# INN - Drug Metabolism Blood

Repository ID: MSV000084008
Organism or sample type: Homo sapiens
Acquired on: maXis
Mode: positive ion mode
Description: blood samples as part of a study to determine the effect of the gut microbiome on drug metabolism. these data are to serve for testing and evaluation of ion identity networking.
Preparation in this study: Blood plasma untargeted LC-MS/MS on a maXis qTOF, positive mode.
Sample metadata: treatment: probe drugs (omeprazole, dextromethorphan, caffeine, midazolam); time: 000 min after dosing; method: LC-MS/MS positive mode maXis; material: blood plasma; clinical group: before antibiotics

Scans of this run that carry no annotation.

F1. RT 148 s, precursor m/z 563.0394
Mass,norm. int.
271.045,0.18
290.001,0.08
293.016,1.00
294.013,0.20
295.009,0.19
328.992,0.07
416.999,0.07
462.525,0.09
482.500,0.09
550.016,0.07

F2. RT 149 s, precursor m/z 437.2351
Mass,norm. int.
220.110,0.07
232.988,0.09
275.003,0.09
286.136,0.06
326.113,0.05
335.230,0.11
374.765,0.08
401.487,0.05
415.067,0.05
437.238,1.00

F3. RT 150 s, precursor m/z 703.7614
Mass,norm. int.
127.058,0.11
173.127,0.10
201.124,0.16
204.081,0.20
292.100,0.31
294.104,0.10
471.833,0.12
626.679,0.14
644.009,1.00
645.029,0.34

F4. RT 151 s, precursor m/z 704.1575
Mass,norm. int.
144.067,0.12
274.100,0.07
292.095,0.07
344.929,0.07
389.063,0.10
391.239,0.08
394.711,0.07
627.338,0.09
644.019,1.00
660.838,0.08

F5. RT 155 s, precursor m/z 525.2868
Mass,norm. int.
125.933,0.08
288.125,0.14
299.154,0.09
324.917,0.08
353.002,0.08
419.757,0.11
434.761,0.10
441.035,0.15
486.950,0.08
525.292,1.00

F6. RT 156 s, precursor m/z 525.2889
Mass,norm. int.
189.124,0.08
224.890,0.10
271.124,0.10
396.939,0.10
433.810,0.10
459.509,0.09
460.943,0.11
505.393,0.13
505.601,0.09
525.288,1.00

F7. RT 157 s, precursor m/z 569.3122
Mass,norm. int.
191.025,0.09
250.042,0.10
254.151,0.09
320.886,0.08
353.213,0.13
380.810,0.11
411.752,0.07
530.007,0.07
551.909,0.12
569.311,1.00

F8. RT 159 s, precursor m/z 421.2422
Mass,norm. int.
216.921,0.09
223.934,0.15
267.146,0.07
307.146,0.06
352.979,0.06
364.020,0.07
376.036,0.07
380.907,0.06
384.380,0.09
421.240,1.00

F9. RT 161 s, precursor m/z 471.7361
Mass,norm. int.
86.096,1.00
132.099,0.25
311.847,0.34
361.041,0.26
364.982,0.26
383.693,0.26
398.014,0.30
415.089,0.25
442.992,0.29
466.684,0.36

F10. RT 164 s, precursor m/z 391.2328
Mass,norm. int.
286.941,0.07
291.010,0.05
324.931,0.06
347.914,0.05
367.288,0.06
389.212,0.10
391.233,1.00

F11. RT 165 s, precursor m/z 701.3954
Mass,norm. int.
256.921,0.09
392.988,0.09
440.862,0.09
486.342,0.10
590.642,0.09
644.008,1.00
645.017,0.11
670.351,0.09
699.279,0.09
701.391,0.49

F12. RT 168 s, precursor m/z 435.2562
Mass,norm. int.
83.019,0.08
84.078,0.07
187.087,0.07
249.119,0.09
289.204,0.08
319.028,0.11
355.221,0.07
427.051,0.09
433.197,0.08
435.260,1.00

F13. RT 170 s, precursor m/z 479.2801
Mass,norm. int.
303.094,0.09
315.070,0.10
325.023,0.16
339.767,0.13
374.974,0.12
394.993,0.10
399.036,0.09
422.045,0.09
426.490,0.11
479.281,1.00

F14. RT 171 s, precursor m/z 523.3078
Mass,norm. int.
207.104,0.12
260.977,0.08
265.188,0.13
331.210,0.11
374.733,0.09
376.897,0.07
423.452,0.08
514.824,0.10
520.355,0.08
523.305,1.00

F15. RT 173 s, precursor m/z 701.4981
Mass,norm. int.
526.863,0.05
563.900,0.06
580.814,0.10
593.892,0.06
596.846,0.05
607.095,0.06
644.012,1.00
644.437,0.05
645.007,0.10
701.500,0.45

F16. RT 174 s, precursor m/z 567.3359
Mass,norm. int.
87.040,0.12
199.028,0.12
390.471,0.12
396.992,0.16
448.839,0.11
449.456,0.12
455.128,0.13
511.870,0.11
565.280,0.12
567.332,1.00

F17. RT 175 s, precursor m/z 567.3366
Mass,norm. int.
179.109,0.09
346.721,0.07
365.888,0.10
389.239,0.10
391.096,0.09
410.902,0.07
451.951,0.07
565.250,0.11
565.283,0.17
567.332,1.00

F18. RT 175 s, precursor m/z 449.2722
Mass,norm. int.
168.064,0.07
206.929,0.05
271.113,0.05
317.125,0.06
326.937,0.06
341.124,0.06
390.982,0.06
403.003,0.07
447.265,0.06
449.271,1.00

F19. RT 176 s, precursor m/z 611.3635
Mass,norm. int.
287.061,0.11
288.881,0.11
310.965,0.11
392.807,0.14
421.895,0.11
483.100,0.12
496.005,0.14
586.802,0.12
608.315,0.16
611.368,1.00

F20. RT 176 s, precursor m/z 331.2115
Mass,norm. int.
145.074,0.10
215.118,0.11
229.000,0.10
231.139,0.12
239.139,0.11
255.102,0.15
264.092,0.10
277.199,0.09
303.193,0.09
331.211,1.00

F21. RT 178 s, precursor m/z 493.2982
Mass,norm. int.
131.071,0.06
272.161,0.06
334.970,0.10
352.954,0.07
354.999,0.06
372.779,0.06
436.264,0.06
491.217,0.06
491.297,0.17
493.300,1.00

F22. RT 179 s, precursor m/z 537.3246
Mass,norm. int.
295.006,0.07
373.077,0.06
382.991,0.08
417.094,0.08
426.150,0.06
469.012,0.07
480.917,0.08
494.100,0.07
534.771,0.09
537.327,1.00

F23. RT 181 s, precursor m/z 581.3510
Mass,norm. int.
204.925,0.05
309.204,0.05
315.080,0.04
442.916,0.06
470.450,0.05
478.463,0.06
480.884,0.06
516.967,0.06
555.954,0.05
581.349,1.00

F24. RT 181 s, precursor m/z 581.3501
Mass,norm. int.
183.028,0.03
376.006,0.03
394.812,0.03
414.855,0.03
474.960,0.04
516.345,0.03
526.002,0.03
548.983,0.03
579.355,0.03
581.351,1.00

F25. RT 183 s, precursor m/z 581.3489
Mass,norm. int.
149.019,0.12
202.115,0.11
464.917,0.09
482.922,0.12
483.141,0.10
513.219,0.10
546.930,0.09
571.324,0.11
579.329,0.12
581.355,1.00

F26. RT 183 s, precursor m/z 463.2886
Mass,norm. int.
137.065,0.40
157.099,0.34
203.067,0.61
205.133,0.42
287.137,0.30
288.161,1.00
317.095,0.48
333.108,0.27
335.151,0.29
406.019,0.41

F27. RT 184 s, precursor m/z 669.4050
Mass,norm. int.
133.086,0.07
409.175,0.07
427.138,0.07
508.052,0.05
508.978,0.06
569.021,0.06
596.102,0.07
611.815,0.05
622.025,0.26
669.398,1.00

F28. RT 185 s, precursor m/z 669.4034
Mass,norm. int.
290.764,0.06
336.947,0.07
356.153,0.06
413.044,0.05
521.541,0.06
622.030,0.17
625.864,0.07
655.223,0.06
667.375,0.08
669.405,1.00

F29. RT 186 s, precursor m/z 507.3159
Mass,norm. int.
200.873,0.08
304.948,0.09
329.077,0.09
372.110,0.09
379.090,0.17
459.127,0.11
489.134,0.10
489.764,0.12
505.301,0.21
507.315,1.00

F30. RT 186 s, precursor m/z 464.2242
Mass,norm. int.
124.080,0.24
156.954,0.24
288.167,0.28
297.130,1.00
298.125,0.28
328.997,0.36
353.157,0.26
376.160,0.30
412.089,0.31
461.268,0.36

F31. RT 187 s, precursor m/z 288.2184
Mass,norm. int.
85.028,0.34
90.977,0.04
111.115,0.04
220.867,0.06
229.149,0.11
230.136,0.04
231.031,0.05
239.119,0.04
265.087,0.04
288.221,1.00

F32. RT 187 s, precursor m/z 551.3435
Mass,norm. int.
314.107,0.04
328.091,0.04
345.030,0.04
355.243,0.06
363.221,0.04
376.045,0.04
416.760,0.05
515.297,0.05
545.344,0.05
551.338,1.00

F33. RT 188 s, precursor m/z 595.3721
Mass,norm. int.
231.124,0.10
236.959,0.10
242.792,0.08
352.955,0.09
462.497,0.10
463.799,0.09
472.891,0.09
548.247,0.08
593.251,0.10
595.366,1.00

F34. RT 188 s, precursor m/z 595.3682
Mass,norm. int.
84.084,0.04
86.093,0.04
219.071,0.04
268.141,0.03
338.846,0.04
404.776,0.03
406.443,0.04
514.879,0.04
528.511,0.05
595.372,1.00

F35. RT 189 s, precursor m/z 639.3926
Mass,norm. int.
86.098,0.13
155.118,0.10
205.118,0.14
328.136,0.11
340.999,0.16
373.933,0.10
494.842,0.11
521.320,0.10
594.621,0.10
639.395,1.00

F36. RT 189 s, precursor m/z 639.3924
Mass,norm. int.
135.003,0.05
177.110,0.04
328.870,0.04
374.281,0.06
483.425,0.06
493.933,0.05
546.907,0.05
577.880,0.04
637.377,0.06
639.392,1.00

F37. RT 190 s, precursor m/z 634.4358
Mass,norm. int.
104.073,0.71
120.083,0.62
209.135,0.73
242.193,0.71
298.894,0.62
399.066,0.73
434.827,1.00
451.457,0.64
541.359,0.71
549.841,0.69

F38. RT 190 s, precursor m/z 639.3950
Mass,norm. int.
141.092,0.06
260.932,0.04
277.107,0.04
365.038,0.04
440.987,0.04
446.025,0.05
542.883,0.04
558.780,0.05
637.348,0.04
639.394,1.00

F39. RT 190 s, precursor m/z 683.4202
Mass,norm. int.
301.142,0.06
318.009,0.05
363.166,0.06
374.934,0.06
414.887,0.05
414.943,0.07
559.190,0.06
601.862,0.06
662.895,0.07
683.421,1.00

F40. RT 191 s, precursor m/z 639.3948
Mass,norm. int.
120.085,0.05
149.017,0.05
375.150,0.08
395.294,0.05
439.150,0.07
476.798,0.05
533.889,0.04
625.998,0.04
637.371,0.13
639.391,1.00

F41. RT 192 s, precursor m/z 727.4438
Mass,norm. int.
89.903,0.06
159.090,0.13
350.897,0.07
352.864,0.06
549.261,0.07
586.756,0.06
590.760,0.07
710.164,0.06
711.689,0.06
727.442,1.00

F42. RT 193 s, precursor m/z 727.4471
Mass,norm. int.
344.193,0.06
462.778,0.06
537.002,0.06
563.230,0.07
571.053,0.06
580.286,0.06
610.296,0.06
614.440,0.09
681.055,0.06
727.443,1.00

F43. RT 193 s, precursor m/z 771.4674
Mass,norm. int.
102.051,0.12
127.089,0.10
325.930,0.10
424.695,0.11
510.008,0.14
510.171,0.10
525.560,0.11
657.968,0.11
722.858,0.13
771.465,1.00

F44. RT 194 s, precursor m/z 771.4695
Mass,norm. int.
130.063,0.10
203.119,0.06
246.125,0.09
321.288,0.07
385.665,0.06
560.251,0.06
650.263,0.07
674.026,0.07
733.379,0.06
771.470,1.00

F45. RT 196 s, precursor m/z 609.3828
Mass,norm. int.
83.040,0.10
118.975,0.08
175.034,0.13
296.873,0.07
424.991,0.08
473.183,0.09
475.002,0.09
543.980,0.10
607.304,0.10
609.382,1.00

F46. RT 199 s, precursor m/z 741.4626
Mass,norm. int.
149.943,0.05
253.955,0.05
460.926,0.04
520.258,0.05
571.909,0.04
587.105,0.05
608.521,0.04
677.072,0.04
737.733,0.07
741.457,1.00

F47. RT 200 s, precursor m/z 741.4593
Mass,norm. int.
184.068,0.06
324.795,0.06
345.840,0.06
627.055,0.06
629.245,0.07
644.015,0.07
646.196,0.06
674.721,0.06
680.212,0.06
741.461,1.00

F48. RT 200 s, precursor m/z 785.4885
Mass,norm. int.
84.046,0.08
254.131,0.07
416.846,0.07
454.217,0.07
514.882,0.07
579.101,0.06
593.146,0.08
612.989,0.08
691.423,0.06
785.487,1.00

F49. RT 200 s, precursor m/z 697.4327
Mass,norm. int.
89.061,0.07
133.085,0.08
173.060,0.07
283.179,0.10
399.120,0.06
457.060,0.06
562.017,0.09
695.011,0.06
695.422,0.10
697.432,1.00

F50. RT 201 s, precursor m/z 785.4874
Mass,norm. int.
244.971,0.10
343.186,0.07
353.084,0.08
415.296,0.08
428.921,0.07
674.087,0.08
676.001,0.07
746.084,0.08
766.984,0.11
785.484,1.00

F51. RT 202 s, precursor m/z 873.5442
Mass,norm. int.
217.078,0.12
226.952,0.13
481.947,0.10
609.340,0.12
684.851,0.13
718.560,0.10
761.942,0.10
816.419,0.10
850.798,0.13
873.545,1.00

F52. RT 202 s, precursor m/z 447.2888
Mass,norm. int.
89.057,1.00
103.072,0.49
184.069,0.54
197.918,0.80
222.037,0.61
245.096,0.69
291.048,0.64
360.899,0.59
387.182,0.54
411.975,0.63

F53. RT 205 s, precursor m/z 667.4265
Mass,norm. int.
90.059,0.06
333.108,0.08
336.907,0.06
397.321,0.06
425.134,0.07
526.708,0.08
529.204,0.08
585.396,0.06
629.234,0.07
667.426,1.00

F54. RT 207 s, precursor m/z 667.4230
Mass,norm. int.
299.143,0.06
443.128,0.07
488.264,0.10
490.009,0.09
504.271,0.07
527.914,0.08
567.019,0.08
665.156,0.06
665.408,0.12
667.422,1.00

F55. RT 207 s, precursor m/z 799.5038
Mass,norm. int.
268.953,0.06
342.186,0.05
464.366,0.06
560.227,0.05
598.165,0.04
683.831,0.06
698.920,0.05
744.328,0.05
797.508,0.07
799.504,1.00

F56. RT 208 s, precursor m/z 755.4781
Mass,norm. int.
364.932,0.05
417.060,0.06
441.762,0.06
455.257,0.05
463.217,0.05
649.606,0.05
671.715,0.06
693.976,0.06
731.933,0.05
755.477,1.00

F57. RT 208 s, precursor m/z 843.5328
Mass,norm. int.
103.062,0.08
241.101,0.08
271.211,0.08
278.078,0.09
448.741,0.08
607.214,0.08
646.142,0.08
717.793,0.09
820.123,0.13
843.533,1.00

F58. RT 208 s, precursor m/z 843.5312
Mass,norm. int.
86.095,0.14
167.042,0.07
201.166,0.06
403.966,0.07
660.149,0.06
667.004,0.07
699.433,0.09
790.298,0.07
824.222,0.13
843.526,1.00

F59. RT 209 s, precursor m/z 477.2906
Mass,norm. int.
83.088,0.13
133.083,0.08
144.076,0.08
147.102,0.09
289.153,0.08
304.204,0.08
351.193,0.09
460.176,0.09
474.992,0.10
477.289,1.00

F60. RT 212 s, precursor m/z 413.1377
Mass,norm. int.
81.068,0.08
142.938,1.00
144.930,0.08
160.948,0.14
178.960,0.09
286.910,0.06
334.863,0.06
369.005,0.07
411.207,0.06
413.137,0.27

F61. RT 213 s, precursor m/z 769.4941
Mass,norm. int.
80.948,0.09
84.915,0.11
120.079,0.10
461.217,0.09
523.301,0.08
528.255,0.10
702.866,0.10
735.111,0.14
740.664,0.15
769.490,1.00

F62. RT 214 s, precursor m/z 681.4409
Mass,norm. int.
213.934,0.10
299.138,0.26
387.914,0.09
429.165,0.10
486.807,0.07
563.723,0.07
584.585,0.08
636.033,0.07
638.014,0.07
681.439,1.00

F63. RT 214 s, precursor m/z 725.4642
Mass,norm. int.
126.032,0.08
215.095,0.08
215.137,0.08
272.872,0.15
297.161,0.10
463.265,0.09
508.776,0.08
644.329,0.14
678.409,0.09
725.469,1.00

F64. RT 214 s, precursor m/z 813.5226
Mass,norm. int.
85.062,0.13
298.167,0.13
542.361,0.14
750.390,0.15
759.959,0.13
775.415,0.12
802.643,0.16
803.278,0.15
810.222,0.18
813.531,1.00

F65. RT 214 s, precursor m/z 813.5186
Mass,norm. int.
625.849,0.07
757.347,0.07
763.425,0.07
767.907,0.09
792.040,0.07
793.662,0.08
795.708,0.06
801.427,0.07
805.200,0.08
813.514,1.00

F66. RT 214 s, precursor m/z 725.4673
Mass,norm. int.
343.090,0.05
528.091,0.05
542.780,0.05
550.790,0.05
621.130,0.08
684.066,0.05
716.379,0.06
719.951,0.10
721.855,0.07
725.469,1.00

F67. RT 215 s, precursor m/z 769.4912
Mass,norm. int.
86.096,0.06
120.077,0.05
445.023,0.05
458.211,0.05
518.846,0.05
556.785,0.06
601.306,0.05
725.798,0.05
761.407,0.06
769.489,1.00

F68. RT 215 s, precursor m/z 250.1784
Mass,norm. int.
145.076,0.08
204.957,0.09
226.893,0.07
232.077,0.10
244.970,0.07
250.176,1.00

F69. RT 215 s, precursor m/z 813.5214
Mass,norm. int.
132.081,0.14
184.077,0.14
191.076,0.07
196.039,0.07
255.128,0.06
399.119,0.06
637.997,0.07
720.240,0.07
753.417,0.12
813.519,1.00

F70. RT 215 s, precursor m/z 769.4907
Mass,norm. int.
121.084,0.08
233.127,0.06
397.875,0.06
644.020,0.07
667.421,0.07
684.363,0.07
687.778,0.07
724.422,0.08
767.931,0.07
769.490,1.00

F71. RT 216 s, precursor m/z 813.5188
Mass,norm. int.
81.042,0.11
129.101,0.13
451.313,0.13
676.484,0.15
710.325,0.11
737.680,0.13
799.905,0.16
802.066,0.12
803.426,0.21
813.521,1.00

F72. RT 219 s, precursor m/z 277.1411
Mass,norm. int.
153.093,0.08
160.884,0.05
215.079,0.07
229.990,0.08
230.962,0.07
242.899,0.07
249.144,0.06
252.988,0.07
275.276,0.49
277.140,1.00

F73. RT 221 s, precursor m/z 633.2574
Mass,norm. int.
230.110,0.10
299.143,0.23
300.156,0.15
318.120,0.12
319.088,0.11
423.323,0.10
466.199,0.10
508.862,0.10
565.177,0.10
633.256,1.00

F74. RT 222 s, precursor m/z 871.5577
Mass,norm. int.
204.092,0.11
562.805,0.10
575.047,0.11
632.399,0.10
744.938,0.09
767.004,0.12
830.936,0.09
841.392,0.10
851.330,0.15
871.559,1.00

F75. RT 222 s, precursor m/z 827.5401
Mass,norm. int.
274.090,0.05
325.222,0.05
465.113,0.08
605.073,0.08
631.023,0.07
681.822,0.08
721.790,0.08
725.751,0.07
806.577,0.06
827.532,1.00

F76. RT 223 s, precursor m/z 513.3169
Mass,norm. int.
147.100,0.12
147.122,0.07
161.119,0.07
164.918,0.06
341.224,0.06
361.152,0.06
407.438,0.08
469.754,0.06
477.130,0.07
513.314,1.00

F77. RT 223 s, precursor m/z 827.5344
Mass,norm. int.
121.087,0.07
129.101,0.19
231.102,0.07
472.887,0.07
537.217,0.08
591.295,0.09
641.800,0.10
693.482,0.09
779.137,0.14
827.536,1.00

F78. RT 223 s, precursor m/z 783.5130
Mass,norm. int.
102.059,0.10
181.059,0.08
185.078,0.08
286.177,0.08
298.140,0.09
456.881,0.08
547.298,0.09
649.221,0.11
732.297,0.08
783.502,1.00

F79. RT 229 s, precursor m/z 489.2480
Mass,norm. int.
135.122,0.11
219.139,0.17
247.898,0.10
274.039,0.09
313.215,1.00
314.231,0.15
337.213,0.16
403.085,0.09
425.344,0.11
489.252,0.30

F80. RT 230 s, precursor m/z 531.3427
Mass,norm. int.
147.100,0.46
163.006,0.52
166.098,0.57
176.996,0.49
259.915,0.46
295.226,0.41
355.190,1.00
417.426,0.49
465.086,0.61
529.211,0.52

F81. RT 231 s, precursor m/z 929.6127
Mass,norm. int.
215.120,0.15
797.705,0.12
859.552,0.17
867.583,0.13
872.339,0.14
896.474,0.25
908.572,0.18
911.837,0.19
914.192,0.12
929.608,1.00

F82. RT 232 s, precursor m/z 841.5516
Mass,norm. int.
130.050,0.10
281.165,0.11
422.232,0.11
556.590,0.10
560.807,0.11
621.988,0.13
716.896,0.18
826.791,0.11
838.463,0.14
841.552,1.00

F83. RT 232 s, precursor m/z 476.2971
Mass,norm. int.
116.084,0.11
133.094,0.19
147.107,0.13
163.012,0.16
177.107,0.14
287.137,0.14
299.143,0.11
350.020,0.12
361.932,0.10
476.296,1.00

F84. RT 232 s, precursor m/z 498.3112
Mass,norm. int.
225.121,0.12
235.156,0.14
266.886,0.14
267.088,0.15
285.191,0.09
368.244,0.12
401.786,0.09
476.986,0.09
496.000,0.09
498.310,1.00

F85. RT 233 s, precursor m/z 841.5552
Mass,norm. int.
115.085,0.71
299.104,0.47
412.176,0.51
419.843,0.67
467.766,0.47
494.282,0.56
677.971,0.71
729.257,0.48
730.177,0.49
826.818,1.00

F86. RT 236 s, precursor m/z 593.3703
Mass,norm. int.
103.075,0.13
191.186,0.09
396.745,0.09
399.312,0.10
468.244,0.11
470.210,0.09
494.416,0.10
520.974,0.13
591.171,0.09
593.368,1.00

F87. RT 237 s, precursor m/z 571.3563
Mass,norm. int.
182.119,0.16
216.133,0.24
217.104,0.11
239.015,0.14
262.177,0.15
438.507,0.13
492.435,0.12
537.422,0.12
569.321,0.15
571.360,1.00

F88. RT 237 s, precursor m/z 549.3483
Mass,norm. int.
103.074,0.11
148.159,0.11
193.101,0.11
202.105,0.11
231.157,0.31
314.101,0.12
450.125,0.09
513.812,0.10
547.224,0.11
549.344,1.00

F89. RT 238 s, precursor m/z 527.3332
Mass,norm. int.
87.041,0.06
89.055,0.08
131.066,0.08
133.085,0.11
201.150,0.06
249.162,0.08
346.750,0.08
471.193,0.07
489.736,0.06
527.332,1.00

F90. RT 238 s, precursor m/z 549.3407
Mass,norm. int.
103.076,0.09
147.101,0.12
232.111,0.08
299.268,0.08
488.680,0.08
519.906,0.09
529.228,0.10
531.216,0.08
546.847,0.10
549.340,1.00

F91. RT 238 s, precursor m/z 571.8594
Mass,norm. int.
103.077,0.20
159.977,0.21
245.113,0.19
318.884,0.20
362.825,0.20
367.810,0.26
446.016,0.20
565.916,0.22
569.193,0.28
571.851,1.00

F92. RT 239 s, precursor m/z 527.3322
Mass,norm. int.
87.044,0.10
128.830,0.10
147.099,0.18
161.119,0.12
217.119,0.10
291.172,0.10
448.984,0.10
524.431,0.10
525.306,0.10
527.332,1.00

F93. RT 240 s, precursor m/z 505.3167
Mass,norm. int.
116.083,0.08
162.107,0.08
201.159,0.09
224.150,0.09
269.078,0.07
292.791,0.09
457.760,0.10
474.711,0.08
502.786,0.10
505.318,1.00

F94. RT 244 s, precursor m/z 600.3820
Mass,norm. int.
89.059,0.10
103.073,0.07
159.139,0.07
231.138,0.07
232.990,0.08
240.086,0.08
260.156,0.08
449.273,0.08
498.464,0.08
600.380,1.00

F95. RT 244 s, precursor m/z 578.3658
Mass,norm. int.
89.059,0.15
131.110,0.11
147.102,0.21
289.171,0.12
291.346,0.12
337.346,0.13
399.272,0.16
537.009,0.14
538.956,0.14
578.363,1.00

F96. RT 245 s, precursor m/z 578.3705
Mass,norm. int.
124.078,0.08
133.927,0.09
330.153,0.09
407.861,0.10
493.229,0.09
495.262,0.11
507.712,0.13
575.014,0.10
575.355,0.10
578.366,1.00

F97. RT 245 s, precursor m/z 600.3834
Mass,norm. int.
87.045,0.20
129.090,0.09
133.083,0.15
177.120,0.13
191.124,0.10
304.185,0.14
334.027,0.11
480.693,0.10
480.934,0.10
600.379,1.00

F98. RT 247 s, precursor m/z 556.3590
Mass,norm. int.
116.077,0.09
183.849,0.09
377.736,0.11
430.288,0.10
460.945,0.11
467.930,0.11
472.390,0.12
505.317,0.09
551.004,0.09
556.355,1.00

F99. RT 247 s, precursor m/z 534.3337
Mass,norm. int.
89.061,0.15
267.185,0.10
340.839,0.09
355.184,0.16
356.191,0.33
419.516,0.12
429.192,0.20
531.246,0.15
532.209,0.16
534.339,1.00

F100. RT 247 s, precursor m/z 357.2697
Mass,norm. int.
147.115,0.93
149.135,1.00
163.140,0.47
173.133,0.73
175.147,0.50
195.134,0.40
215.182,0.76
221.152,0.81
243.211,0.39
321.252,0.55
